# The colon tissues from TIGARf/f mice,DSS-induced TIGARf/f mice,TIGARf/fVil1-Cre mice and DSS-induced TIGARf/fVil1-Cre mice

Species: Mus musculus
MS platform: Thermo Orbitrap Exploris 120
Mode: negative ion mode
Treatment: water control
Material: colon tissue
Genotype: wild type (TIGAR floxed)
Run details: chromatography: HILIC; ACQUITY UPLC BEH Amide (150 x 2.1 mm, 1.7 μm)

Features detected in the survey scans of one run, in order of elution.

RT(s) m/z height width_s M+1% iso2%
147 888.5760 2.1e5 12 - -
148 894.6208 3.0e5 14 - -
148 85.0043 9.8e5 1 - -
148 892.6066 4.9e5 14 53 -
148 895.5784 1.3e5 10 - -
149 869.5634 3.3e5 14 - -
149 168.0527 1.4e5 5 - -
149 889.5786 1.1e5 12 - -
149 871.5792 4.0e5 17 - -
149 895.6262 1.2e5 23 - -
150 268.0439 7.0e5 5 - -
150 867.5484 3.0e5 12 59 -
150 870.5677 1.8e5 7 - -
150 840.5318 1.3e5 4 - -
150 195.0164 2.6e5 6 - -
150 300.0042 2.2e5 5 - -
150 241.0249 1.8e5 5 - -
151 849.5772 3.4e5 17 - -
151 303.0252 1.7e5 5 - -
151 447.1253 1.5e5 16 - -
151 215.9949 1.2e5 5 - -
151 290.0259 2.2e5 5 - -
151 947.5822 1.6e5 10 - -
151 265.0567 1.4e5 5 - -
151 305.0009 1.4e5 5 - -
151 389.1213 1.2e5 3 - -
151 265.0692 6.0e5 5 16 -
151 363.0368 1.8e5 5 - -
151 364.9769 1.7e5 5 - -
151 896.6359 1.6e5 12 - -
151 369.0539 1.5e5 5 - -
151 949.5984 1.3e5 14 - -
151 287.0513 6.3e5 5 12 -
151 281.0344 4.7e5 5 - -
151 160.9114 2.0e5 68 - -
151 196.0086 1.9e5 7 - -
151 263.0068 1.2e5 5 - -
152 153.9816 7.0e5 9 - -
152 826.5954 3.4e5 18 - -
152 409.2738 1.6e5 15 - -
152 205.0483 1.5e5 5 - -
152 950.6092 3.7e5 12 - -
152 134.8947 3.4e5 3 - -
152 410.1130 1.6e5 13 - -
152 136.8917 1.2e5 3 - -
152 80.9652 3.1e5 11 - -
152 964.6278 1.4e5 5 64 -
152 161.9136 1.2e5 7 - -
153 854.5864 1.9e5 12 - -
153 140.0798 1.6e5 5 - -
153 851.5943 4.7e5 15 - -
153 946.5786 2.3e5 10 - -
153 382.0905 1.4e5 16 - -
153 948.5931 2.7e5 12 - -
153 1004.5819 1.4e5 9 63 -
154 951.6150 1.7e5 11 - -
154 922.5789 8.7e5 12 - -
154 409.1096 8.2e5 18 - -
154 862.5602 2.0e5 10 - -
154 998.5639 1.4e5 10 51 -
155 920.5631 1.6e5 11 - -
155 938.5527 1.1e5 13 - -
155 448.2701 3.4e5 8 - -
155 468.2600 3.0e5 8 - -
155 445.1138 2.1e5 5 - -
155 925.5485 2.0e5 10 63 -
155 928.5254 1.3e5 10 - -
156 93.3981 2.8e5 13 - -
156 441.2405 2.1e5 7 - -
156 836.5446 1.3e5 9 55 -
156 952.6218 1.2e5 15 - -
156 487.2675 3.9e5 7 - -
156 870.6188 7.9e5 20 - -
156 423.2746 1.8e5 7 - -
156 873.5917 1.7e5 12 - -
156 198.9765 1.7e5 69 - -
156 855.5904 1.4e5 14 - -
156 923.5832 4.5e5 12 - -
156 827.5577 2.1e5 7 - -
156 828.6099 1.5e5 6 59 -
156 93.5096 1.4e5 12 - -
156 501.2523 1.2e5 7 - -
157 172.0404 1.4e5 28 - -
157 842.5418 1.8e5 15 - -
157 872.6332 1.4e5 20 - -
157 856.6041 1.3e5 11 - -
157 898.5345 1.2e5 10 - -
158 826.5622 3.9e5 10 - -
158 201.9430 6.8e5 82 - -
158 816.5307 4.8e5 11 - -
158 162.9491 3.7e5 24 - -
158 157.9532 2.0e5 24 - -
158 189.9237 2.0e5 3 - -
158 164.9460 2.0e5 24 - -
158 183.9601 1.8e5 52 - -
158 853.6140 1.7e5 23 - -
158 184.9277 1.5e5 4 - -
158 182.8945 1.2e5 17 - -
158 210.9352 4.5e5 14 - -
158 142.9297 1.2e5 15 - -
159 871.6262 3.0e5 20 - -
159 191.9205 1.2e5 5 - -
159 825.5770 1.0e6 10 - -
159 924.5935 6.2e5 11 - -
159 847.5713 3.5e5 27 76 -
159 174.9685 3.1e5 99 - -
159 166.9449 1.3e5 30 - -
159 214.9633 1.3e5 66 - -
160 236.9775 2.4e5 98 - -
160 807.5185 2.4e5 16 - -
160 927.5644 1.5e5 10 - -
160 846.5675 4.7e5 11 - -
160 818.5415 4.1e5 19 - -
160 789.5068 4.1e5 20 - -
160 191.9839 4.1e5 98 - -
160 217.0482 3.0e5 7 - -
160 91.0553 1.4e5 7 - -
160 815.5188 1.3e5 13 - -
160 802.5959 2.1e5 13 - -
160 256.9972 5.2e5 30 - -
160 212.7858 1.5e5 3 - -
160 178.8153 1.1e5 2 - -
161 80.9168 7.4e5 3 - -
161 78.9189 7.0e5 3 - -
161 112.9856 6.2e5 71 - -
161 214.7831 3.1e5 3 - -
161 216.7806 2.8e5 3 - -
161 241.8022 1.8e5 3 - -
161 243.7997 1.2e5 4 - -
161 273.1344 1.2e5 21 - -
161 218.7784 1.5e5 3 - -
162 812.5446 5.8e5 10 49 -
162 239.0597 1.8e5 25 - -
162 115.0401 1.3e5 14 - -
162 845.5634 9.8e5 13 - -
162 847.6251 2.4e5 19 - -
162 288.9956 2.2e5 75 - -
162 783.5177 2.2e5 22 63 -
162 93.6221 2.0e5 11 - -
162 925.6016 3.0e5 10 80 -
162 120.0316 4.8e5 166 - -
162 790.5114 3.1e5 13 - -
163 772.5282 6.6e5 18 - -
163 227.0674 4.7e5 4 - -
163 179.9644 4.3e5 61 - -
163 827.5991 3.0e5 16 - -
163 293.0344 1.3e5 7 - -
163 804.6123 1.2e5 12 - -
164 846.6198 5.9e5 19 - -
164 828.5736 4.3e5 10 - -
164 181.9613 2.6e5 60 - -
164 830.5888 2.3e5 9 57 -
164 159.1026 1.5e5 7 - -
164 770.5121 1.4e5 8 - -
164 903.5665 1.3e5 18 - -
164 171.0564 3.3e5 29 - -
164 759.5195 1.9e5 17 - -
164 896.5651 1.8e5 9 59 -
164 208.0476 1.2e5 4 - -
164 833.5079 1.2e5 19 - -
164 765.5060 3.8e5 21 - -
164 899.5833 2.5e5 16 - -
164 822.5690 3.8e5 18 - -
164 775.5486 3.2e5 18 - -
165 815.5632 8.7e5 10 - -
165 817.5340 4.1e5 18 - -
165 228.1606 3.0e5 5 - -
165 829.5743 2.4e5 10 - -
165 499.3578 2.0e5 20 - -
165 901.5511 1.5e5 11 - -
165 427.2849 1.3e5 27 - -
165 760.5251 1.3e5 18 - -
165 832.6052 1.3e5 19 - -
165 747.5164 9.6e5 10 - -
165 898.5797 5.6e5 16 - -
165 237.9740 1.2e5 5 - -
165 819.5488 8.9e5 16 57 -
165 821.5647 6.4e5 17 - -
165 820.5990 4.9e5 17 - -
165 90.7314 2.1e5 10 - -
165 255.1237 1.8e5 21 - -
165 785.5354 1.7e5 17 - -
165 441.3006 1.3e5 43 - -
165 914.5519 1.2e5 9 - -
166 774.5429 6.3e5 18 - -
166 797.5436 3.1e5 10 46 -
166 445.1134 1.5e5 3 - -
166 852.5997 1.3e5 4 - -
166 801.5772 6.0e5 15 - -
166 800.5653 3.8e5 10 - -
166 761.5335 4.1e5 18 - -
166 802.5616 3.9e5 9 56 -
166 791.5195 3.0e5 11 - -
166 828.5152 1.5e5 9 - -
167 799.5602 7.9e5 11 - -
167 470.3232 3.6e5 22 - -
167 830.5315 2.3e5 18 - -
167 805.5778 2.3e5 10 - -
167 841.5349 1.4e5 6 - -
167 184.8915 1.2e5 10 - -
